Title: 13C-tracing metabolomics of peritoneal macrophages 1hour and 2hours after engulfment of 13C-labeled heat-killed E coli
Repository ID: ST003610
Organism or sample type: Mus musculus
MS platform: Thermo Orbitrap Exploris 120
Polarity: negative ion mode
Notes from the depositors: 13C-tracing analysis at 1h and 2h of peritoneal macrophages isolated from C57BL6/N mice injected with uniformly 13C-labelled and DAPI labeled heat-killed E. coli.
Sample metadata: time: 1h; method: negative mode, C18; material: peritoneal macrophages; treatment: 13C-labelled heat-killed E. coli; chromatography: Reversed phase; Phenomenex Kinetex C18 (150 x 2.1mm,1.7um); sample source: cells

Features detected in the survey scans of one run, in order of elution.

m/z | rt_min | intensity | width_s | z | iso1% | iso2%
375.277 | 1.97 | 2.0e5 | 6 | - | - | -
165.019 | 1.97 | 1.3e5 | 8 | - | - | -
136.893 | 1.97 | 1.0e5 | 2 | - | - | -
583.381 | 1.97 | 1.0e5 | 11 | - | - | -
287.186 | 1.97 | 9.0e4 | 10 | - | - | -
96.020 | 1.97 | 8.8e4 | 4 | - | - | -
361.242 | 1.97 | 8.8e4 | 4 | - | - | -
301.202 | 1.97 | 6.5e4 | 2 | - | - | -
483.273 | 1.98 | 2.4e5 | 2 | - | - | -
637.360 | 1.98 | 2.1e5 | 2 | 1 | 42 | -
387.286 | 1.98 | 2.0e5 | 2 | - | - | -
412.170 | 1.98 | 1.8e5 | 4 | - | - | -
161.914 | 1.98 | 1.7e5 | 9 | - | - | -
285.065 | 1.98 | 1.1e5 | 8 | - | - | -
197.118 | 1.98 | 1.1e5 | 3 | - | - | -
359.171 | 1.98 | 1.1e5 | 2 | - | - | -
285.171 | 1.98 | 9.6e4 | 11 | - | - | -
853.616 | 1.98 | 7.8e4 | 3 | - | - | -
401.302 | 1.98 | 5.7e5 | 2 | 1 | 27 | -
393.172 | 1.98 | 5.2e5 | 2 | 1 | 32 | -
651.376 | 1.98 | 4.3e5 | 1 | 1 | 31 | -
383.143 | 1.98 | 4.1e5 | 2 | - | - | -
733.457 | 1.98 | 3.9e5 | 2 | 1 | 51 | -
337.184 | 1.98 | 2.7e5 | 2 | - | - | -
160.936 | 1.98 | 2.1e5 | 18 | - | - | -
465.102 | 1.98 | 1.8e5 | 2 | - | - | -
963.407 | 1.98 | 1.7e5 | 2 | - | - | -
81.296 | 1.98 | 1.6e5 | 2 | - | - | -
332.174 | 1.98 | 1.5e5 | 2 | - | - | -
659.342 | 1.98 | 1.1e5 | 2 | - | - | -
852.575 | 1.98 | 1.0e5 | 4 | - | - | -
465.253 | 1.98 | 9.9e4 | 2 | - | - | -
221.125 | 1.98 | 8.2e4 | 2 | - | - | -
323.190 | 1.99 | 3.6e5 | 1 | - | - | -
509.288 | 1.99 | 2.5e5 | 1 | - | - | -
709.366 | 1.99 | 2.4e5 | 2 | - | - | -
582.378 | 1.99 | 2.4e5 | 9 | - | - | -
673.358 | 1.99 | 2.0e5 | 1 | - | - | -
385.140 | 1.99 | 1.7e5 | 2 | - | - | -
410.162 | 1.99 | 1.2e5 | 2 | - | - | -
312.117 | 1.99 | 1.0e5 | 9 | - | - | -
764.524 | 1.99 | 8.7e4 | 4 | - | - | -
387.239 | 1.99 | 7.8e4 | 2 | - | - | -
521.119 | 1.99 | 7.6e4 | 6 | - | - | -
431.105 | 1.99 | 6.9e4 | 4 | - | - | -
251.114 | 1.99 | 1.5e5 | 9 | - | - | -
840.531 | 1.99 | 6.5e4 | 2 | - | - | -
485.279 | 2.00 | 2.5e5 | 2 | 1 | 29 | -
335.223 | 2.00 | 1.2e5 | 4 | - | - | -
794.571 | 2.00 | 7.9e4 | 3 | - | - | -
529.305 | 2.00 | 1.9e5 | 1 | - | - | -
911.962 | 2.00 | 1.6e5 | 3 | - | - | -
821.469 | 2.00 | 9.1e4 | 2 | - | - | -
68.996 | 2.00 | 7.1e4 | 2 | - | - | -
349.202 | 2.01 | 1.7e5 | 2 | - | - | -
161.022 | 2.01 | 1.5e5 | 5 | - | - | -
93.824 | 2.01 | 1.3e5 | 3 | - | - | -
367.231 | 2.01 | 1.1e5 | 1 | - | - | -
305.067 | 2.01 | 5.9e5 | 3 | - | - | -
439.125 | 2.01 | 3.1e5 | 2 | - | - | -
403.252 | 2.01 | 2.7e5 | 12 | 1 | 23 | -
407.187 | 2.01 | 2.5e5 | 4 | - | - | -
419.283 | 2.01 | 2.3e5 | 9 | - | - | -
215.051 | 2.01 | 2.2e5 | 2 | - | - | -
289.054 | 2.01 | 1.7e5 | 1 | - | - | -
723.381 | 2.01 | 1.3e5 | 1 | - | - | -
297.047 | 2.01 | 1.1e5 | 2 | - | - | -
221.067 | 2.01 | 6.2e4 | 1 | - | - | -
341.044 | 2.01 | 5.0e5 | 3 | - | - | -
473.403 | 2.01 | 4.9e5 | 2 | 1 | 25 | -
524.299 | 2.01 | 4.5e5 | 2 | - | - | -
271.192 | 2.01 | 4.1e5 | 2 | - | - | -
747.473 | 2.01 | 2.8e5 | 2 | 1 | 35 | -
397.159 | 2.01 | 1.9e5 | 2 | - | - | -
403.195 | 2.01 | 1.9e5 | 1 | - | - | -
371.084 | 2.01 | 1.6e5 | 17 | - | - | -
421.203 | 2.01 | 1.6e5 | 1 | - | - | -
911.460 | 2.01 | 1.4e5 | 5 | - | - | -
449.313 | 2.01 | 1.3e5 | 3 | - | - | -
665.391 | 2.01 | 1.2e5 | 1 | - | - | -
284.223 | 2.01 | 1.2e5 | 1 | - | - | -
348.266 | 2.01 | 1.1e5 | 5 | - | - | -
197.808 | 2.01 | 9.2e4 | 2 | - | - | -
84.800 | 2.01 | 9.1e4 | 2 | - | - | -
297.244 | 2.01 | 6.4e4 | 2 | - | - | -
305.176 | 2.02 | 3.6e5 | 3 | - | - | -
248.080 | 2.02 | 1.3e5 | 6 | - | - | -
93.001 | 2.02 | 1.1e5 | 11 | - | - | -
112.999 | 2.02 | 1.0e5 | 2 | - | - | -
443.259 | 2.02 | 1.0e5 | 2 | - | - | -
389.287 | 2.02 | 1.8e5 | 3 | - | - | -
299.186 | 2.02 | 1.8e5 | 2 | - | - | -
373.135 | 2.02 | 1.3e5 | 7 | - | - | -
115.076 | 2.02 | 9.4e4 | 4 | - | - | -
357.228 | 2.02 | 8.9e4 | 3 | - | - | -
112.015 | 2.02 | 6.9e4 | 2 | - | - | -
125.900 | 2.02 | 6.4e4 | 4 | - | - | -
229.145 | 2.03 | 1.9e5 | 4 | - | - | -
93.824 | 2.03 | 1.4e5 | 2 | - | - | -
155.108 | 2.03 | 1.2e5 | 6 | - | - | -
585.328 | 2.03 | 9.6e4 | 1 | - | - | -
417.211 | 2.03 | 5.6e5 | 2 | 1 | 26 | -
353.215 | 2.03 | 3.4e5 | 2 | - | - | -
449.249 | 2.03 | 2.5e5 | 2 | 2 | 69 | -
237.150 | 2.03 | 2.3e5 | 3 | - | - | -
395.239 | 2.03 | 1.4e5 | 9 | - | - | -
967.018 | 2.03 | 1.3e5 | 6 | - | - | -
224.028 | 2.04 | 3.9e5 | 2 | - | - | -
343.041 | 2.04 | 2.0e5 | 3 | - | - | -
448.167 | 2.04 | 1.2e5 | 6 | - | - | -
802.597 | 2.04 | 8.7e4 | 2 | - | - | -
183.103 | 2.04 | 7.6e4 | 6 | - | - | -
445.186 | 2.04 | 2.8e5 | 1 | - | - | -
321.211 | 2.04 | 1.8e5 | 3 | - | - | -
363.221 | 2.04 | 1.4e5 | 1 | - | - | -
760.569 | 2.04 | 7.9e4 | 2 | - | - | -
197.118 | 2.04 | 7.7e4 | 2 | - | - | -
436.241 | 2.04 | 7.2e4 | 2 | - | - | -
425.258 | 2.05 | 3.3e5 | 1 | - | - | -
283.192 | 2.05 | 2.7e5 | 2 | - | - | -
966.514 | 2.05 | 1.2e5 | 5 | - | - | -
499.126 | 2.05 | 1.0e5 | 4 | - | - | -
447.236 | 2.05 | 1.0e5 | 3 | - | - | -
522.391 | 2.05 | 5.9e4 | 2 | - | - | -
351.221 | 2.05 | 2.6e5 | 2 | - | - | -
497.129 | 2.05 | 1.7e5 | 11 | - | - | -
456.257 | 2.05 | 1.5e5 | 1 | - | - | -
384.175 | 2.05 | 1.2e5 | 8 | - | - | -
776.561 | 2.05 | 9.9e4 | 5 | - | - | -
959.522 | 2.06 | 2.1e5 | 5 | - | - | -
389.340 | 2.06 | 1.5e5 | 2 | - | - | -
805.579 | 2.06 | 1.4e5 | 8 | - | - | -
759.565 | 2.06 | 1.1e5 | 8 | - | - | -
885.550 | 2.06 | 7.9e4 | 2 | - | - | -
919.458 | 2.06 | 5.5e5 | 2 | 2 | 60 | -
903.464 | 2.06 | 2.6e5 | 2 | 2 | 114 | -
422.150 | 2.06 | 2.4e5 | 5 | - | - | -
772.529 | 2.06 | 2.4e5 | 14 | - | - | -
911.461 | 2.06 | 1.8e5 | 2 | 2 | 114 | -
359.120 | 2.06 | 1.5e5 | 12 | - | - | -
827.563 | 2.06 | 1.5e5 | 12 | - | - | -
160.038 | 2.06 | 1.1e5 | 5 | - | - | -
195.139 | 2.06 | 3.1e5 | 2 | - | - | -
395.246 | 2.06 | 2.1e5 | 1 | - | - | -
850.560 | 2.06 | 1.9e5 | 12 | - | - | -
358.122 | 2.06 | 1.8e5 | 9 | - | - | -
417.172 | 2.06 | 1.6e5 | 6 | - | - | -
132.868 | 2.06 | 1.3e5 | 15 | - | - | -
165.019 | 2.06 | 1.1e5 | 3 | - | - | -
427.200 | 2.06 | 9.3e4 | 3 | - | - | -
372.142 | 2.06 | 8.5e4 | 3 | - | - | -
489.278 | 2.07 | 5.4e5 | 2 | 1 | 35 | -
872.694 | 2.07 | 1.8e5 | 7 | - | - | -
450.257 | 2.07 | 1.7e5 | 2 | - | - | -
852.575 | 2.07 | 1.2e5 | 7 | - | - | -
365.181 | 2.07 | 1.2e5 | 4 | - | - | -
820.599 | 2.07 | 1.1e5 | 3 | - | - | -
240.077 | 2.07 | 1.1e5 | 4 | - | - | -
766.916 | 2.07 | 1.1e5 | 3 | - | - | -
347.094 | 2.07 | 4.8e5 | 11 | - | - | -
958.517 | 2.07 | 2.5e5 | 4 | 2 | 90 | -
766.414 | 2.07 | 2.5e5 | 5 | - | - | -
93.824 | 2.07 | 1.7e5 | 3 | - | - | -
778.596 | 2.07 | 1.3e5 | 4 | - | - | -
853.615 | 2.07 | 1.1e5 | 3 | - | - | -
501.220 | 2.07 | 1.1e5 | 2 | - | - | -
433.263 | 2.07 | 1.1e5 | 3 | - | - | -
531.248 | 2.07 | 9.5e4 | 5 | - | - | -
743.543 | 2.07 | 9.3e4 | 4 | - | - | -
804.576 | 2.08 | 3.2e5 | 7 | - | - | -
223.134 | 2.08 | 2.4e5 | 1 | - | - | -
349.091 | 2.08 | 2.2e5 | 7 | - | - | -
758.417 | 2.08 | 2.1e5 | 2 | - | - | -
779.589 | 2.08 | 9.3e4 | 3 | - | - | -
792.576 | 2.08 | 5.3e5 | 20 | - | - | -
169.123 | 2.08 | 3.2e5 | 2 | - | - | -
857.675 | 2.08 | 1.6e5 | 9 | - | - | -
803.563 | 2.08 | 1.3e5 | 6 | - | - | -
525.310 | 2.08 | 1.1e5 | 2 | - | - | -
841.535 | 2.08 | 1.0e5 | 3 | - | - | -
375.268 | 2.08 | 9.6e4 | 5 | - | - | -
199.170 | 2.08 | 9.2e4 | 2 | - | - | -
311.223 | 2.09 | 4.4e5 | 3 | - | - | -
765.913 | 2.09 | 4.2e5 | 4 | - | - | -
826.560 | 2.09 | 2.9e5 | 9 | - | - | -
409.262 | 2.09 | 2.7e5 | 4 | - | - | -
778.560 | 2.09 | 2.5e5 | 9 | - | - | -
371.244 | 2.09 | 2.5e5 | 3 | - | - | -
299.223 | 2.09 | 2.4e5 | 3 | - | - | -
378.301 | 2.09 | 2.3e5 | 2 | - | - | -
816.531 | 2.09 | 2.2e5 | 7 | - | - | -
227.202 | 2.09 | 1.8e5 | 6 | - | - | -
299.081 | 2.09 | 1.7e5 | 5 | - | - | -
297.207 | 2.09 | 1.4e5 | 3 | - | - | -
415.211 | 2.09 | 1.3e5 | 4 | - | - | -
740.522 | 2.09 | 1.3e5 | 3 | - | - | -
757.916 | 2.09 | 1.3e5 | 5 | - | - | -
843.593 | 2.09 | 1.1e5 | 6 | - | - | -
219.088 | 2.09 | 9.7e4 | 2 | - | - | -
375.309 | 2.09 | 4.5e5 | 10 | - | - | -
763.588 | 2.09 | 3.4e5 | 7 | - | - | -
865.579 | 2.09 | 2.1e5 | 12 | - | - | -
185.155 | 2.09 | 1.9e5 | 5 | - | - | -
814.560 | 2.09 | 1.9e5 | 9 | - | - | -
820.967 | 2.09 | 1.9e5 | 6 | 2 | 85 | -
787.926 | 2.09 | 1.4e5 | 6 | - | - | -
377.273 | 2.09 | 1.3e5 | 9 | - | - | -
373.278 | 2.09 | 1.3e5 | 2 | - | - | -
389.237 | 2.09 | 1.2e5 | 3 | - | - | -
519.404 | 2.09 | 1.1e5 | 2 | - | - | -
593.390 | 2.09 | 9.8e4 | 3 | - | - | -
698.512 | 2.09 | 9.5e4 | 2 | - | - | -
852.612 | 2.10 | 2.4e5 | 13 | - | - | -
369.259 | 2.10 | 1.8e5 | 3 | - | - | -
431.177 | 2.10 | 1.7e5 | 4 | - | - | -
716.524 | 2.10 | 1.6e5 | 3 | - | - | -
191.108 | 2.10 | 1.2e5 | 4 | - | - | -
417.090 | 2.10 | 1.1e5 | 9 | - | - | -
239.094 | 2.10 | 1.1e5 | 4 | - | - | -
491.359 | 2.10 | 1.0e5 | 2 | - | - | -
515.282 | 2.10 | 8.7e4 | 2 | - | - | -
241.181 | 2.10 | 4.4e5 | 4 | - | - | -
631.516 | 2.10 | 4.0e5 | 2 | - | - | -
793.579 | 2.10 | 3.2e5 | 18 | - | - | -
565.396 | 2.10 | 2.3e5 | 2 | - | - | -
243.160 | 2.10 | 1.8e5 | 3 | - | - | -
279.197 | 2.10 | 1.7e5 | 1 | - | - | -
207.139 | 2.10 | 1.6e5 | 2 | - | - | -
747.517 | 2.10 | 1.6e5 | 7 | - | - | -
368.164 | 2.10 | 1.6e5 | 4 | - | - | -
165.019 | 2.10 | 1.5e5 | 4 | - | - | -
808.513 | 2.10 | 1.4e5 | 3 | - | - | -
225.111 | 2.10 | 1.4e5 | 2 | - | - | -
523.295 | 2.10 | 1.4e5 | 2 | - | - | -
845.675 | 2.10 | 1.4e5 | 6 | - | - | -
468.234 | 2.10 | 1.3e5 | 5 | - | - | -
444.198 | 2.10 | 1.3e5 | 11 | - | - | -
828.571 | 2.10 | 1.3e5 | 10 | - | - | -
571.327 | 2.10 | 3.7e5 | 1 | - | - | -
841.579 | 2.10 | 3.6e5 | 11 | - | - | -
430.182 | 2.10 | 3.0e5 | 12 | 1 | 42 | -
780.593 | 2.10 | 1.6e5 | 4 | - | - | -
766.916 | 2.10 | 1.6e5 | 3 | - | - | -
239.126 | 2.10 | 1.3e5 | 2 | - | - | -
734.498 | 2.10 | 1.2e5 | 2 | - | - | -
783.902 | 2.10 | 1.2e5 | 3 | - | - | -
528.256 | 2.10 | 8.7e4 | 3 | - | - | -
112.999 | 2.11 | 1.1e5 | 2 | - | - | -
359.223 | 2.11 | 3.8e5 | 3 | - | - | -
742.539 | 2.11 | 2.0e5 | 6 | - | - | -
237.099 | 2.11 | 1.5e5 | 6 | - | - | -
569.329 | 2.11 | 1.5e5 | 2 | - | - | -
404.328 | 2.11 | 1.4e5 | 3 | - | - | -
773.532 | 2.11 | 1.4e5 | 7 | - | - | -
393.224 | 2.11 | 1.0e5 | 4 | - | - | -
585.492 | 2.12 | 3.1e5 | 2 | 1 | 59 | -
136.893 | 2.12 | 1.8e5 | 3 | - | - | -
361.242 | 2.12 | 1.7e5 | 5 | - | - | -
385.171 | 2.12 | 1.6e5 | 9 | - | - | -
783.501 | 2.12 | 1.3e5 | 4 | - | - | -
830.591 | 2.12 | 1.2e5 | 11 | - | - | -
429.333 | 2.12 | 2.4e5 | 3 | - | - | -
167.144 | 2.12 | 1.7e5 | 1 | - | - | -
359.263 | 2.12 | 1.6e5 | 8 | - | - | -
561.401 | 2.12 | 1.5e5 | 2 | - | - | -
228.990 | 2.12 | 1.3e5 | 11 | - | - | -
373.135 | 2.12 | 1.2e5 | 4 | - | - | -
837.547 | 2.12 | 1.2e5 | 6 | - | - | -
653.459 | 2.12 | 9.9e4 | 2 | - | - | -
455.268 | 2.13 | 3.4e5 | 13 | - | - | -
368.219 | 2.13 | 2.9e5 | 5 | - | - | -
655.355 | 2.13 | 1.4e5 | 3 | - | - | -
399.252 | 2.13 | 1.2e5 | 4 | - | - | -
66.010 | 2.13 | 1.9e5 | 7 | - | - | -
293.176 | 2.13 | 1.3e5 | 2 | - | - | -
257.212 | 2.14 | 6.2e5 | 3 | 1 | 24 | -
194.082 | 2.14 | 3.0e5 | 1 | - | - | -
367.270 | 2.14 | 2.4e5 | 3 | - | - | -
524.278 | 2.14 | 2.2e5 | 2 | - | - | -
372.140 | 2.14 | 2.1e5 | 6 | - | - | -
489.147 | 2.14 | 1.8e5 | 8 | - | - | -
491.360 | 2.14 | 1.5e5 | 2 | - | - | -
439.183 | 2.14 | 1.4e5 | 5 | - | - | -
526.203 | 2.14 | 1.4e5 | 5 | - | - | -
869.610 | 2.14 | 1.4e5 | 6 | - | - | -
253.181 | 2.14 | 1.2e5 | 3 | - | - | -
959.019 | 2.14 | 1.1e5 | 2 | - | - | -
864.576 | 2.14 | 4.7e5 | 11 | - | - | -
802.559 | 2.14 | 3.0e5 | 8 | - | - | -
406.307 | 2.14 | 1.9e5 | 10 | - | - | -
523.217 | 2.14 | 1.8e5 | 6 | - | - | -
678.451 | 2.14 | 1.6e5 | 3 | - | - | -
817.535 | 2.14 | 1.2e5 | 2 | - | - | -
343.231 | 2.14 | 1.2e5 | 6 | - | - | -
363.274 | 2.15 | 2.5e5 | 3 | - | - | -
93.824 | 2.15 | 2.3e5 | 5 | - | - | -
365.233 | 2.15 | 1.9e5 | 2 | - | - | -
160.936 | 2.15 | 1.8e5 | 4 | - | - | -
840.532 | 2.15 | 1.8e5 | 6 | - | - | -
355.107 | 2.15 | 1.8e5 | 11 | - | - | -
80.002 | 2.15 | 1.8e5 | 9 | - | - | -
774.544 | 2.15 | 1.3e5 | 2 | - | - | -
764.523 | 2.15 | 1.3e5 | 8 | - | - | -
443.231 | 2.15 | 1.1e5 | 1 | - | - | -
207.106 | 2.15 | 9.1e4 | 3 | - | - | -
826.597 | 2.15 | 2.2e5 | 14 | - | - | -
795.550 | 2.15 | 1.4e5 | 2 | - | - | -
431.177 | 2.15 | 1.4e5 | 2 | - | - | -
161.022 | 2.15 | 1.2e5 | 2 | - | - | -
357.247 | 2.15 | 3.6e5 | 10 | - | - | -
389.283 | 2.15 | 3.1e5 | 3 | - | - | -
390.329 | 2.15 | 2.8e5 | 4 | - | - | -
253.144 | 2.15 | 2.7e5 | 4 | - | - | -
813.547 | 2.15 | 1.9e5 | 8 | - | - | -
445.138 | 2.15 | 1.7e5 | 10 | - | - | -
768.530 | 2.15 | 1.4e5 | 3 | - | - | -
135.971 | 2.15 | 1.1e5 | 2 | - | - | -
413.197 | 2.16 | 2.8e5 | 2 | - | - | -
389.340 | 2.16 | 2.4e5 | 3 | - | - | -
241.217 | 2.16 | 2.2e5 | 8 | - | - | -
367.168 | 2.16 | 2.1e5 | 4 | - | - | -
476.278 | 2.16 | 2.0e5 | 3 | - | - | -
307.205 | 2.16 | 1.8e5 | 2 | - | - | -
569.282 | 2.16 | 1.7e5 | 2 | - | - | -
83.050 | 2.16 | 4.8e5 | 2 | - | - | -
413.166 | 2.16 | 3.9e5 | 13 | - | - | -
183.139 | 2.16 | 3.8e5 | 2 | - | - | -
488.895 | 2.16 | 3.8e5 | 2 | - | - | -
316.908 | 2.16 | 2.8e5 | 2 | - | - | -
731.568 | 2.16 | 2.7e5 | 2 | - | - | -
665.449 | 2.16 | 2.4e5 | 2 | - | - | -
389.349 | 2.16 | 1.9e5 | 1 | - | - | -
407.283 | 2.16 | 1.8e5 | 6 | - | - | -
327.218 | 2.16 | 1.5e5 | 13 | - | - | -
373.135 | 2.16 | 1.5e5 | 2 | - | - | -
426.876 | 2.17 | 5.3e5 | 1 | - | - | -
490.892 | 2.17 | 3.8e5 | 1 | - | - | -
127.040 | 2.17 | 3.2e5 | 1 | - | - | -
318.905 | 2.17 | 3.1e5 | 2 | - | - | -
474.879 | 2.17 | 2.5e5 | 1 | - | - | -
641.358 | 2.17 | 2.4e5 | 1 | - | - | -
464.850 | 2.17 | 2.2e5 | 2 | - | - | -
339.179 | 2.17 | 1.5e5 | 1 | - | - | -
447.244 | 2.17 | 1.5e5 | 2 | - | - | -
240.077 | 2.17 | 1.2e5 | 2 | - | - | -
403.325 | 2.17 | 5.8e5 | 11 | - | - | -
307.200 | 2.17 | 5.8e5 | 9 | - | - | -
404.292 | 2.17 | 5.5e5 | 9 | - | - | -
417.268 | 2.17 | 4.7e5 | 14 | - | - | -
479.118 | 2.17 | 4.2e5 | 9 | - | - | -
466.847 | 2.17 | 2.6e5 | 2 | - | - | -
432.868 | 2.17 | 2.6e5 | 2 | - | - | -
623.347 | 2.17 | 2.5e5 | 1 | - | - | -
384.176 | 2.17 | 2.4e5 | 3 | - | - | -
281.249 | 2.17 | 2.0e5 | 3 | - | - | -
795.573 | 2.17 | 1.4e5 | 3 | - | - | -
91.305 | 2.17 | 1.3e5 | 4 | - | - | -
341.167 | 2.17 | 1.3e5 | 3 | - | - | -
269.249 | 2.17 | 1.0e5 | 2 | - | - | -
389.288 | 2.18 | 4.5e5 | 1 | - | - | -
779.563 | 2.18 | 1.9e5 | 5 | - | - | -
455.277 | 2.18 | 1.8e5 | 8 | - | - | -
385.171 | 2.18 | 1.5e5 | 5 | - | - | -
663.487 | 2.18 | 1.4e5 | 1 | - | - | -
443.178 | 2.18 | 1.4e5 | 4 | - | - | -
780.592 | 2.18 | 4.0e5 | 6 | - | - | -
593.390 | 2.18 | 2.1e5 | 10 | - | - | -
525.310 | 2.18 | 2.0e5 | 9 | - | - | -
481.115 | 2.18 | 1.8e5 | 6 | - | - | -
468.234 | 2.18 | 1.2e5 | 3 | - | - | -
76.300 | 2.18 | 1.1e5 | 4 | - | - | -
91.022 | 2.19 | 5.6e5 | 1 | - | - | -
314.078 | 2.19 | 5.1e5 | 1 | - | - | -
297.047 | 2.19 | 3.5e5 | 2 | - | - | -
579.412 | 2.19 | 2.5e5 | 1 | - | - | -
479.323 | 2.19 | 2.0e5 | 3 | - | - | -
409.271 | 2.19 | 2.0e5 | 2 | - | - | -
595.371 | 2.19 | 1.6e5 | 2 | - | - | -
399.252 | 2.19 | 1.6e5 | 2 | - | - | -
516.391 | 2.19 | 1.5e5 | 4 | - | - | -
219.088 | 2.19 | 1.3e5 | 2 | - | - | -
363.185 | 2.19 | 3.6e5 | 11 | - | - | -
537.310 | 2.19 | 2.6e5 | 2 | - | - | -
428.184 | 2.19 | 1.2e5 | 2 | - | - | -
645.532 | 2.19 | 5.6e5 | 2 | 1 | 52 | -
375.309 | 2.19 | 5.2e5 | 12 | - | - | -
313.181 | 2.19 | 3.2e5 | 1 | - | - | -
343.268 | 2.19 | 3.2e5 | 7 | - | - | -
611.037 | 2.19 | 2.7e5 | 2 | - | - | -
93.824 | 2.19 | 2.3e5 | 5 | - | - | -
613.400 | 2.19 | 2.2e5 | 6 | - | - | -
475.382 | 2.19 | 1.8e5 | 13 | - | - | -
808.513 | 2.19 | 1.6e5 | 4 | - | - | -
781.591 | 2.19 | 1.5e5 | 3 | - | - | -
242.176 | 2.19 | 1.3e5 | 4 | - | - | -
597.368 | 2.20 | 4.6e5 | 10 | 1 | 37 | -
779.590 | 2.20 | 5.2e5 | 4 | - | - | -
375.257 | 2.20 | 3.2e5 | 4 | - | - | -
503.163 | 2.20 | 2.7e5 | 6 | - | - | -
821.546 | 2.20 | 2.2e5 | 8 | - | - | -
